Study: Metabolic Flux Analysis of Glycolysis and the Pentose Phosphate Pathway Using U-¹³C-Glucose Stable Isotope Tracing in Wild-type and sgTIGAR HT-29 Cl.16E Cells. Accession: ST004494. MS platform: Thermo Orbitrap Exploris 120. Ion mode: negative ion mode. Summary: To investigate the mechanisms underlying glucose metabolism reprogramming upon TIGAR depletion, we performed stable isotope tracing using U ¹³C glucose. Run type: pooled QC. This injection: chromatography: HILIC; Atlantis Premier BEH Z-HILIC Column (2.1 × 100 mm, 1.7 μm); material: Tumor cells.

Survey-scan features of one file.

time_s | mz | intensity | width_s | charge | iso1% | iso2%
97 | 118.0159 | 2.0e5 | 4 | - | - | -
97 | 133.0269 | 2.0e5 | 4 | - | - | -
97 | 332.8951 | 1.7e5 | 4 | - | - | -
97 | 911.7634 | 1.7e5 | 3 | - | - | -
97 | 224.8712 | 1.7e5 | 3 | - | - | -
97 | 121.0157 | 1.6e5 | 4 | - | - | -
97 | 213.9508 | 1.4e5 | 3 | - | - | -
97 | 757.7828 | 5.6e5 | 3 | - | - | -
97 | 741.8089 | 5.4e5 | 4 | - | - | -
97 | 200.9086 | 3.9e5 | 4 | - | - | -
97 | 832.9900 | 2.6e5 | 4 | - | - | -
97 | 901.9936 | 2.5e5 | 4 | - | - | -
97 | 480.8592 | 2.1e5 | 3 | - | - | -
97 | 986.9701 | 2.0e5 | 3 | - | - | -
97 | 663.0356 | 1.9e5 | 4 | - | - | -
97 | 222.8741 | 1.8e5 | 4 | - | - | -
97 | 565.8363 | 1.7e5 | 3 | - | - | -
97 | 518.8242 | 1.6e5 | 3 | - | - | -
97 | 751.7657 | 1.4e5 | 2 | - | - | -
98 | 106.9185 | 1.1e6 | 2 | - | - | -
98 | 336.9731 | 6.2e5 | 3 | - | - | -
98 | 168.8870 | 2.8e5 | 4 | - | - | -
98 | 206.9745 | 2.8e5 | 5 | - | - | -
98 | 214.8800 | 2.5e5 | 5 | - | - | -
98 | 88.0404 | 1.4e5 | 87 | - | - | -
98 | 122.8942 | 1.3e5 | 4 | - | - | -
99 | 171.8853 | 9.6e5 | 2 | - | - | -
99 | 335.9753 | 7.7e5 | 2 | - | - | -
99 | 217.8781 | 5.5e5 | 3 | - | - | -
99 | 173.8824 | 2.9e5 | 5 | - | - | -
99 | 125.8924 | 2.4e5 | 2 | - | - | -
99 | 301.0277 | 1.7e5 | 1 | - | - | -
99 | 222.9521 | 1.7e5 | 5 | - | - | -
99 | 216.8806 | 1.6e5 | 2 | - | - | -
99 | 186.8977 | 1.3e5 | 5 | - | - | -
99 | 308.9567 | 2.5e5 | 2 | - | - | -
101 | 110.9812 | 1.6e5 | 2 | - | - | -
101 | 120.0318 | 3.4e5 | 6 | - | - | -
101 | 400.0353 | 2.8e5 | 4 | 1 | 19 | 34
101 | 329.1231 | 2.1e5 | 4 | 1 | 18 | -
101 | 119.9470 | 1.6e5 | 5 | - | - | -
102 | 238.0445 | 8.6e5 | 5 | 1 | 7 | -
102 | 158.0822 | 2.7e5 | 7 | - | - | -
102 | 108.0067 | 1.4e5 | 5 | - | - | -
102 | 153.0670 | 8.5e5 | 5 | 1 | 8 | -
102 | 235.0700 | 8.0e5 | 6 | 1 | 10 | -
102 | 85.0043 | 5.0e5 | 25 | - | - | -
102 | 399.0761 | 1.3e5 | 5 | 1 | 12 | -
102 | 329.0290 | 1.3e5 | 5 | - | - | -
105 | 143.9915 | 4.6e5 | 7 | - | - | -
105 | 85.0295 | 2.7e5 | 3 | - | - | -
105 | 129.0193 | 2.2e5 | 3 | - | - | -
105 | 190.0543 | 1.5e5 | 6 | 1 | 9 | -
106 | 188.0928 | 1.4e5 | 6 | - | - | -
106 | 178.0509 | 1.3e5 | 6 | - | - | -
108 | 154.9474 | 1.5e5 | 31 | - | - | -
109 | 223.0202 | 2.2e5 | 30 | - | - | -
109 | 119.9470 | 2.0e5 | 10 | - | - | -
109 | 225.9945 | 1.2e5 | 31 | - | - | -
109 | 143.9915 | 4.9e5 | 17 | 1 | 3 | -
109 | 172.9579 | 1.2e5 | 32 | - | - | -
110 | 120.0320 | 3.0e5 | 3 | - | - | -
110 | 112.9856 | 2.1e5 | 11 | - | - | -
110 | 283.0286 | 1.5e5 | 31 | - | - | -
112 | 136.0074 | 3.8e5 | 4 | - | - | -
112 | 247.9958 | 1.8e5 | 4 | - | - | -
112 | 236.0037 | 1.6e5 | 4 | - | - | -
112 | 108.0203 | 1.3e5 | 3 | - | - | -
113 | 163.0183 | 4.5e5 | 4 | 1 | 6 | 5
113 | 112.9856 | 2.4e5 | 6 | - | - | -
115 | 87.0451 | 1.6e5 | 8 | - | - | -
116 | 186.1135 | 9.9e5 | 5 | 1 | 9 | -
116 | 112.0516 | 2.8e5 | 10 | - | - | -
117 | 93.0206 | 1.8e5 | 7 | - | - | -
117 | 120.0316 | 3.5e5 | 3 | - | - | -
117 | 305.0231 | 3.2e5 | 30 | - | - | -
118 | 112.9856 | 2.2e5 | 11 | - | - | -
118 | 117.0557 | 1.6e5 | 5 | - | - | -
120 | 85.0043 | 3.6e5 | 11 | - | - | -
120 | 119.9469 | 2.4e5 | 2 | - | - | -
120 | 120.0316 | 3.6e5 | 8 | - | - | -
121 | 272.0902 | 4.8e5 | 4 | 1 | 19 | 6
121 | 352.0510 | 3.4e5 | 5 | 1 | 10 | -
121 | 349.0765 | 3.2e5 | 4 | 1 | 15 | -
123 | 243.8993 | 3.9e5 | 12 | - | - | -
124 | 143.9914 | 4.6e5 | 4 | 1 | 4 | -
124 | 245.8948 | 1.4e5 | 12 | - | - | -
125 | 387.0260 | 2.0e5 | 30 | - | - | -
126 | 182.0129 | 1.7e5 | 5 | - | - | -
127 | 119.9470 | 3.4e5 | 15 | - | - | -
127 | 116.9725 | 1.8e5 | 18 | - | - | -
127 | 85.0043 | 3.5e5 | 8 | - | - | -
128 | 170.8332 | 1.5e5 | 12 | - | - | -
129 | 99.9258 | 1.7e5 | 21 | - | - | -
129 | 137.0357 | 1.2e5 | 4 | - | - | -
130 | 112.0516 | 3.0e5 | 4 | - | - | -
130 | 492.0835 | 2.2e5 | 2 | - | - | -
130 | 144.0667 | 2.5e5 | 5 | - | - | -
130 | 93.0206 | 2.4e5 | 15 | - | - | -
130 | 328.0778 | 2.1e5 | 8 | - | - | -
130 | 242.0395 | 1.4e5 | 4 | - | - | -
131 | 130.0509 | 9.1e5 | 2 | - | - | -
131 | 72.0091 | 9.0e5 | 2 | - | - | -
131 | 157.0619 | 3.6e5 | 4 | - | - | -
131 | 164.0618 | 3.1e5 | 3 | - | - | -
131 | 204.0641 | 1.6e5 | 6 | - | - | -
131 | 116.9285 | 6.4e5 | 33 | - | - | -
131 | 702.1995 | 3.3e5 | 5 | - | - | -
131 | 84.0455 | 3.1e5 | 5 | - | - | -
131 | 306.0834 | 2.6e5 | 7 | - | - | -
131 | 509.1213 | 1.4e5 | 6 | - | - | -
131 | 298.1296 | 1.2e5 | 5 | - | - | -
132 | 218.1033 | 5.0e5 | 5 | - | - | -
132 | 158.0459 | 3.2e5 | 6 | - | - | -
132 | 411.1409 | 2.5e5 | 5 | - | - | -
132 | 807.2574 | 2.2e5 | 4 | 1 | 51 | -
132 | 86.0247 | 2.1e5 | 4 | - | - | -
132 | 598.2017 | 1.6e5 | 4 | - | - | -
132 | 493.1439 | 1.4e5 | 5 | - | - | -
132 | 203.0740 | 1.3e5 | 6 | - | - | -
132 | 531.1125 | 1.3e5 | 5 | - | - | -
132 | 132.8678 | 1.2e5 | 5 | - | - | -
132 | 433.1356 | 1.1e6 | 5 | 1 | 22 | 6
132 | 222.0303 | 1.0e6 | 6 | 1 | 6 | 46
132 | 203.0869 | 7.5e5 | 5 | - | - | -
132 | 515.1386 | 5.7e5 | 6 | - | - | -
132 | 367.1066 | 5.5e5 | 4 | 1 | 23 | -
132 | 446.0894 | 3.1e5 | 5 | 1 | 45 | -
132 | 201.0711 | 2.7e5 | 5 | - | - | -
132 | 103.0553 | 2.4e5 | 4 | - | - | -
132 | 115.9208 | 2.1e5 | 3 | - | - | -
132 | 491.0941 | 1.9e5 | 5 | - | - | -
132 | 329.0923 | 1.7e5 | 3 | - | - | -
132 | 159.9392 | 1.5e5 | 10 | - | - | -
132 | 633.1514 | 1.4e5 | 4 | 1 | 52 | -
132 | 427.1186 | 1.4e5 | 5 | - | - | -
132 | 705.1742 | 1.4e5 | 4 | - | - | -
132 | 385.0702 | 1.3e5 | 4 | - | - | -
132 | 98.9490 | 1.3e5 | 12 | - | - | -
133 | 134.8947 | 1.0e6 | 7 | - | - | -
133 | 538.1934 | 8.6e5 | 3 | 1 | 34 | -
133 | 116.9285 | 8.5e5 | 2 | - | - | -
133 | 620.1963 | 6.1e5 | 4 | 1 | 37 | -
133 | 160.9355 | 3.9e5 | 21 | - | - | -
133 | 112.9856 | 3.4e5 | 18 | - | - | -
133 | 100.9336 | 3.0e5 | 3 | - | - | -
133 | 551.1482 | 2.9e5 | 3 | 1 | 47 | -
133 | 280.0124 | 2.7e5 | 6 | - | - | -
133 | 445.0914 | 2.4e5 | 5 | - | - | -
133 | 246.9942 | 2.4e5 | 3 | - | - | -
133 | 550.1494 | 2.4e5 | 4 | - | - | -
133 | 636.1702 | 2.4e5 | 3 | 1 | 26 | -
133 | 165.0688 | 2.3e5 | 4 | - | - | -
133 | 341.0310 | 2.2e5 | 6 | - | - | -
133 | 103.0401 | 2.0e5 | 6 | - | - | -
133 | 725.2540 | 2.0e5 | 3 | 1 | 42 | -
133 | 554.1675 | 2.0e5 | 3 | - | - | -
133 | 340.0336 | 1.9e5 | 5 | - | - | -
133 | 194.9058 | 1.8e5 | 5 | - | - | -
133 | 286.1407 | 1.5e5 | 4 | - | - | -
133 | 135.8948 | 1.5e5 | 7 | - | - | -
133 | 614.1782 | 1.5e5 | 4 | - | - | -
133 | 600.1162 | 1.4e5 | 6 | - | - | -
133 | 678.1550 | 1.4e5 | 4 | - | - | -
133 | 126.9051 | 1.4e5 | 39 | - | - | -
133 | 411.0864 | 1.4e5 | 5 | - | - | -
133 | 632.1519 | 1.3e5 | 4 | - | - | -
133 | 143.0462 | 9.4e5 | 4 | 1 | 6 | -
133 | 85.0043 | 4.2e5 | 7 | - | - | -
133 | 322.0609 | 2.5e5 | 7 | - | - | -
133 | 409.0913 | 1.9e5 | 4 | - | - | -
133 | 391.1250 | 1.7e5 | 5 | - | - | -
133 | 518.1130 | 1.6e5 | 5 | - | - | -
133 | 91.0553 | 1.5e5 | 4 | - | - | -
133 | 282.0078 | 1.5e5 | 5 | - | - | -
133 | 703.2025 | 1.5e5 | 5 | - | - | -
133 | 436.1100 | 1.4e5 | 4 | - | - | -
133 | 596.1520 | 1.3e5 | 3 | - | - | -
133 | 422.0444 | 1.2e5 | 4 | - | - | -
134 | 516.1419 | 1.7e5 | 5 | - | - | -
134 | 197.1547 | 1.6e5 | 16 | - | - | -
134 | 71.0502 | 1.3e5 | 4 | - | - | -
134 | 115.0401 | 5.0e5 | 4 | - | - | -
134 | 597.1414 | 2.9e5 | 6 | 1 | 29 | -
134 | 227.1037 | 2.1e5 | 3 | - | - | -
134 | 128.0353 | 1.7e5 | 46 | - | - | -
135 | 136.8917 | 3.0e5 | 8 | - | - | -
135 | 84.9906 | 4.5e5 | 1 | - | - | -
135 | 145.0268 | 2.4e5 | 2 | - | - | -
135 | 96.0203 | 2.3e5 | 2 | - | - | -
135 | 135.0424 | 2.2e5 | 2 | - | - | -
135 | 144.0316 | 1.7e5 | 2 | - | - | -
135 | 160.0376 | 1.5e5 | 2 | - | - | -
135 | 112.0517 | 3.1e5 | 12 | - | - | -
135 | 410.0807 | 2.8e5 | 4 | - | - | -
135 | 80.0016 | 1.9e5 | 1 | - | - | -
135 | 146.0346 | 1.6e5 | 2 | - | - | -
135 | 118.0159 | 1.5e5 | 1 | - | - | -
135 | 250.9760 | 1.4e5 | 2 | - | - | -
136 | 492.0834 | 1.9e5 | 4 | - | - | -
